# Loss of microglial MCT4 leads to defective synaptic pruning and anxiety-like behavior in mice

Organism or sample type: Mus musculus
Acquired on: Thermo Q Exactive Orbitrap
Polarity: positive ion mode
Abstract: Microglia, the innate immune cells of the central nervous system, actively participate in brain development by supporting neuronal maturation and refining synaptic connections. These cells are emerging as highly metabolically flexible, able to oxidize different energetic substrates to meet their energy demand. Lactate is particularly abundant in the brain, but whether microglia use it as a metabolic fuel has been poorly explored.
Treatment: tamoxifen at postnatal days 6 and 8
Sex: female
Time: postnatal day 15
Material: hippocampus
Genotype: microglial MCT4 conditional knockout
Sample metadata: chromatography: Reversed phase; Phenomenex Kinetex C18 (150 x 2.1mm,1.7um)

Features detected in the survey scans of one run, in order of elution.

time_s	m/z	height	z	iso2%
86	138.991	3.9e4	-	-
86	246.862	3.9e4	-	-
86	299.913	3.5e4	-	-
86	157.123	3.4e4	-	-
86	115.029	3.3e4	-	-
86	212.001	3.1e4	-	-
86	70.065	3.0e4	-	-
86	187.133	2.9e4	-	-
86	165.091	2.7e4	-	-
87	105.520	8.7e4	-	-
87	111.023	5.8e4	-	-
87	185.154	2.5e4	-	-
87	73.065	1.7e5	-	-
87	125.003	2.7e4	-	-
87	98.509	1.3e5	-	-
87	79.520	1.1e5	-	-
87	193.989	4.9e4	-	-
88	269.284	4.2e4	-	-
88	197.154	3.5e4	-	-
88	99.044	1.1e5	-	-
88	95.086	7.9e4	-	-
88	109.101	6.7e4	-	-
88	141.965	4.3e4	-	-
88	124.051	2.7e4	-	-
88	100.033	2.0e5	-	-
88	124.039	6.3e4	-	-
88	117.028	4.7e4	-	-
88	119.957	3.1e4	-	-
89	113.060	1.3e5	-	-
89	199.169	3.8e4	-	-
89	100.039	3.6e4	-	-
89	112.956	3.4e4	-	-
89	100.513	3.4e4	-	-
89	82.019	3.0e4	-	-
89	140.000	2.6e4	-	-
89	254.949	5.4e4	-	-
89	147.990	5.0e4	-	-
89	214.518	2.5e4	-	-
89	116.962	1.8e5	-	-
89	162.008	9.1e4	-	-
89	177.980	6.3e4	-	-
89	141.953	5.7e4	-	-
89	159.102	3.5e4	-	-
90	305.900	1.2e5	-	-
90	100.932	8.8e4	-	-
90	160.970	7.0e4	-	-
90	182.996	4.7e4	-	-
90	217.105	4.0e4	-	-
90	212.001	3.9e4	-	-
90	139.112	3.8e4	-	-
90	287.889	4.6e5	-	-
90	90.977	3.5e5	-	-
90	184.986	3.4e5	-	-
90	170.985	3.4e5	-	-
90	92.522	2.9e5	-	-
90	209.946	2.8e5	-	-
90	236.907	2.3e5	-	-
90	197.001	2.1e5	-	-
90	90.008	2.1e5	-	-
90	220.935	1.9e5	-	-
90	193.974	1.6e5	-	-
90	168.920	1.1e5	-	-
90	226.951	9.7e4	-	-
90	155.013	7.5e4	-	-
90	145.000	6.7e4	-	-
90	208.191	6.1e4	-	-
90	285.893	5.7e4	-	-
90	180.160	5.4e4	-	-
90	211.132	3.7e4	-	-
90	112.510	3.2e4	-	-
90	141.051	3.1e4	-	-
90	212.946	3.1e4	-	-
90	275.960	3.0e4	-	-
90	129.979	4.3e5	-	-
90	98.014	3.1e5	-	-
90	283.263	1.1e5	-	-
90	289.927	1.0e5	-	-
90	99.055	8.0e4	-	-
90	314.850	7.6e4	-	-
90	326.920	5.9e4	-	-
90	123.117	4.9e4	-	-
90	113.036	4.8e4	-	-
90	182.962	3.9e4	-	-
90	153.033	3.6e4	-	-
90	242.873	3.4e4	-	-
90	235.031	3.3e4	-	-
90	246.862	3.2e4	-	-
90	260.924	3.1e4	-	-
91	135.970	3.9e4	-	-
91	97.040	3.9e4	-	-
91	155.001	3.9e4	-	-
91	144.957	8.5e4	-	-
91	107.529	6.4e4	-	-
91	331.915	6.4e4	-	-
91	130.978	5.4e4	-	-
91	119.037	4.6e4	-	-
91	327.881	4.3e4	-	-
91	269.921	4.3e4	-	-
91	240.032	3.9e4	-	-
91	127.112	3.6e4	-	-
